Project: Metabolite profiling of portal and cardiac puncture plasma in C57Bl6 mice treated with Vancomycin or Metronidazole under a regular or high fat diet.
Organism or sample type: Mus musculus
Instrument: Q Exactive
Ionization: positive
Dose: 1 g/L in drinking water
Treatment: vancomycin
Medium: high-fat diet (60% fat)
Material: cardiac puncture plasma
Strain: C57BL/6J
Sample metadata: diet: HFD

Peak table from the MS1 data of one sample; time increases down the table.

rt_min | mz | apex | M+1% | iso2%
6.99 | 198.184 | 4.0e5 | - | -
6.99 | 355.217 | 3.0e5 | 39 | -
7.00 | 171.157 | 1.3e6 | - | -
7.00 | 697.355 | 4.4e5 | 29 | -
7.00 | 209.104 | 2.9e5 | - | -
7.01 | 692.400 | 7.3e5 | 31 | -
7.01 | 171.160 | 4.0e5 | - | -
7.01 | 158.963 | 2.8e5 | - | -
7.01 | 128.070 | 1.8e5 | - | -
7.01 | 80.024 | 1.7e5 | - | -
7.01 | 151.096 | 3.8e5 | - | -
7.01 | 140.999 | 3.1e5 | - | -
7.01 | 167.153 | 2.9e5 | 21 | -
7.01 | 103.130 | 2.2e5 | - | -
7.02 | 185.164 | 4.2e5 | - | -
7.02 | 344.277 | 3.1e5 | 25 | -
7.02 | 273.251 | 2.7e5 | 20 | -
7.02 | 90.976 | 5.1e5 | - | -
7.02 | 146.164 | 3.5e5 | - | -
7.03 | 100.111 | 1.9e5 | - | -
7.03 | 109.075 | 1.7e5 | - | -
7.03 | 75.099 | 7.8e5 | - | -
7.03 | 130.085 | 4.6e5 | - | -
7.03 | 217.103 | 3.9e5 | - | -
7.04 | 226.950 | 6.3e5 | - | -
7.04 | 173.077 | 4.9e5 | 9 | -
7.04 | 143.153 | 3.8e5 | - | -
7.04 | 173.200 | 2.4e5 | - | -
7.04 | 240.179 | 1.7e5 | - | -
7.04 | 75.099 | 7.3e5 | - | -
7.04 | 90.091 | 5.8e5 | - | -
7.04 | 87.055 | 2.0e5 | - | -
7.05 | 171.184 | 3.7e5 | - | -
7.05 | 130.085 | 9.3e5 | - | -
7.05 | 116.081 | 8.4e5 | - | -
7.06 | 160.107 | 8.4e5 | 6 | 2
7.06 | 116.081 | 9.0e5 | 5 | -
7.06 | 342.261 | 1.7e5 | 22 | -
7.07 | 130.086 | 1.2e6 | 7 | 25
7.07 | 192.158 | 1.1e6 | - | -
7.08 | 780.543 | 2.5e5 | 40 | -
7.10 | 329.140 | 4.3e5 | 12 | -
7.10 | 244.051 | 2.4e5 | - | -
7.10 | 173.127 | 2.2e5 | - | -
7.10 | 482.216 | 1.8e5 | 26 | -
7.10 | 237.085 | 3.7e5 | 15 | -
7.10 | 312.038 | 3.0e5 | 16 | -
7.10 | 397.127 | 1.8e5 | 11 | -
7.11 | 133.098 | 2.6e5 | 6 | -
7.11 | 116.143 | 2.5e5 | 6 | -
7.12 | 118.097 | 2.1e5 | - | -
7.12 | 442.349 | 1.8e5 | 26 | -
7.13 | 133.104 | 2.3e6 | - | -
7.13 | 75.099 | 1.1e6 | 3 | -
7.13 | 150.057 | 1.0e6 | - | -
7.14 | 148.042 | 1.2e6 | - | -
7.15 | 133.031 | 6.5e5 | - | -
7.15 | 797.645 | 2.9e5 | - | -
7.15 | 87.292 | 1.8e5 | - | -
7.16 | 189.086 | 3.9e5 | 9 | -
7.16 | 652.406 | 2.3e5 | 42 | 12
7.16 | 783.630 | 1.0e6 | 51 | -
7.16 | 377.230 | 6.3e5 | 42 | -
7.16 | 87.292 | 2.3e5 | - | -
7.16 | 165.112 | 1.8e5 | - | -
7.16 | 148.042 | 2.3e6 | 5 | 5
7.16 | 368.717 | 1.8e5 | - | -
7.17 | 130.085 | 1.9e6 | 7 | -
7.17 | 799.661 | 1.5e6 | - | -
7.17 | 166.052 | 8.0e5 | 7 | 4
7.17 | 736.426 | 4.7e5 | 38 | 11
7.17 | 771.630 | 4.5e5 | 48 | -
7.17 | 188.034 | 1.8e5 | - | -
7.18 | 302.194 | 2.6e5 | - | -
7.18 | 170.023 | 2.4e5 | - | -
7.18 | 133.031 | 1.9e6 | 6 | 5
7.18 | 194.021 | 6.6e5 | 5 | 6
7.18 | 104.052 | 6.3e5 | 5 | 6
7.18 | 344.226 | 2.2e5 | 17 | -
7.18 | 87.292 | 2.0e5 | - | -
7.19 | 757.614 | 1.5e6 | 49 | -
7.20 | 779.596 | 1.9e5 | 52 | -
7.20 | 158.099 | 1.8e5 | - | -
7.20 | 316.246 | 3.6e5 | 21 | -
7.20 | 273.088 | 2.4e5 | - | -
7.21 | 788.664 | 2.5e6 | - | -
7.21 | 773.645 | 1.1e6 | 46 | -
7.21 | 759.629 | 2.4e6 | 50 | -
7.21 | 781.612 | 2.8e5 | 66 | -
7.22 | 214.084 | 1.8e5 | - | -
7.22 | 789.667 | 6.7e5 | - | -
7.22 | 114.091 | 5.8e5 | - | -
7.22 | 745.615 | 4.2e5 | 47 | -
7.23 | 176.065 | 2.6e6 | 6 | -
7.23 | 192.158 | 3.3e5 | - | -
7.23 | 329.140 | 2.7e5 | 15 | -
7.23 | 87.516 | 1.7e5 | - | -
7.23 | 727.567 | 5.5e5 | 46 | -
7.23 | 133.098 | 2.0e5 | - | -
7.24 | 312.038 | 2.8e5 | - | -
7.24 | 274.109 | 2.2e5 | 9 | -
7.24 | 729.584 | 2.3e6 | 48 | -
7.24 | 123.091 | 6.2e5 | - | -
7.24 | 751.565 | 3.4e5 | 49 | -
7.25 | 314.230 | 2.4e5 | 22 | -
7.25 | 753.580 | 6.1e5 | 44 | -
7.27 | 114.091 | 6.7e5 | - | -
7.27 | 78.171 | 3.4e5 | - | -
7.27 | 123.091 | 1.0e6 | 8 | -
7.28 | 171.148 | 1.6e6 | - | -
7.29 | 75.099 | 6.1e5 | - | -
7.29 | 717.584 | 5.3e5 | 43 | -
7.29 | 114.091 | 7.8e5 | 8 | -
7.29 | 130.108 | 2.9e5 | - | -
7.29 | 741.523 | 2.2e5 | - | -
7.30 | 78.172 | 1.2e6 | - | -
7.30 | 78.171 | 8.1e5 | - | -
7.30 | 443.294 | 2.1e5 | 24 | -
7.30 | 78.284 | 5.2e5 | - | -
7.31 | 86.096 | 9.5e5 | - | -
7.31 | 184.072 | 8.4e5 | 6 | -
7.31 | 245.221 | 3.7e5 | - | -
7.31 | 78.283 | 3.5e5 | - | -
7.31 | 343.283 | 2.3e5 | 7 | -
7.31 | 236.163 | 2.3e5 | 15 | -
7.31 | 78.173 | 1.2e6 | - | -
7.32 | 90.976 | 6.1e5 | - | -
7.32 | 726.052 | 3.7e5 | 14 | -
7.32 | 77.949 | 2.1e5 | - | -
7.32 | 78.284 | 5.3e5 | - | -
7.33 | 719.563 | 2.8e5 | 50 | -
7.33 | 780.451 | 2.1e5 | 32 | 15
7.33 | 689.553 | 2.6e6 | 44 | -
7.33 | 399.243 | 7.5e5 | 40 | -
7.34 | 691.559 | 2.7e5 | - | -
7.35 | 401.721 | 1.9e5 | 42 | -
7.36 | 793.536 | 9.4e5 | 43 | 9
7.36 | 132.002 | 6.5e5 | - | -
7.36 | 675.537 | 5.7e5 | 48 | 11
7.36 | 791.521 | 2.7e5 | 59 | -
7.36 | 718.542 | 2.1e5 | 65 | -
7.36 | 723.534 | 1.6e6 | 47 | -
7.36 | 226.961 | 4.3e5 | - | -
7.37 | 711.534 | 1.6e6 | 46 | 10
7.37 | 779.521 | 3.5e5 | 25 | -
7.37 | 242.924 | 1.7e5 | - | -
7.37 | 765.505 | 2.9e5 | - | -
7.38 | 697.519 | 1.1e6 | 45 | 11
7.38 | 232.113 | 1.8e5 | - | -
7.38 | 226.962 | 1.3e6 | - | -
7.38 | 261.129 | 2.8e5 | - | -
7.38 | 122.080 | 1.7e5 | - | -
7.39 | 363.927 | 2.5e6 | - | -
7.39 | 737.352 | 5.4e5 | - | -
7.39 | 157.083 | 1.9e5 | - | -
7.39 | 102.127 | 2.5e6 | - | -
7.39 | 736.850 | 2.2e6 | - | -
7.39 | 668.864 | 1.7e6 | - | -
7.39 | 432.915 | 1.1e6 | - | -
7.39 | 669.366 | 4.6e5 | - | -
7.39 | 296.941 | 3.9e5 | - | -
7.39 | 70.540 | 3.8e5 | - | -
7.39 | 78.094 | 3.2e5 | - | -
7.39 | 70.539 | 2.1e5 | - | -
7.39 | 78.092 | 1.8e5 | - | -
7.40 | 160.967 | 6.6e5 | - | -
7.40 | 568.889 | 6.3e5 | - | -
7.40 | 600.878 | 4.8e5 | - | -
7.40 | 704.861 | 4.3e5 | - | -
7.40 | 236.070 | 1.5e6 | 15 | -
7.40 | 158.956 | 6.1e5 | - | -
7.41 | 135.002 | 9.2e5 | - | -
7.41 | 771.345 | 6.4e5 | - | -
7.41 | 636.875 | 4.6e5 | - | -
7.41 | 304.056 | 2.3e5 | - | -
7.42 | 159.966 | 1.8e6 | - | -
7.42 | 105.042 | 7.8e5 | - | -
7.42 | 202.179 | 6.7e5 | 8 | -
7.42 | 185.114 | 3.8e5 | - | -
7.42 | 277.096 | 2.2e5 | - | -
7.42 | 669.866 | 2.0e5 | - | -
7.42 | 635.874 | 1.3e6 | - | -
7.42 | 364.928 | 9.2e5 | - | -
7.42 | 270.975 | 3.8e5 | - | -
7.42 | 635.372 | 2.6e5 | - | -
7.42 | 85.648 | 2.4e5 | - | -
7.43 | 132.002 | 1.6e6 | - | -
7.43 | 703.358 | 5.1e5 | - | -
7.43 | 101.003 | 3.3e5 | - | -
7.43 | 737.852 | 3.2e5 | - | -
7.44 | 199.989 | 3.0e5 | - | -
7.45 | 226.931 | 5.1e5 | - | -
7.45 | 226.941 | 2.4e6 | - | -
7.46 | 630.442 | 5.0e5 | 53 | -
7.46 | 698.427 | 1.7e5 | - | -
7.47 | 608.461 | 2.9e5 | 44 | -
7.47 | 104.106 | 1.4e6 | - | -
7.47 | 299.104 | 5.0e5 | - | -
7.47 | 164.067 | 1.9e5 | - | -
7.47 | 168.037 | 1.7e5 | - | -
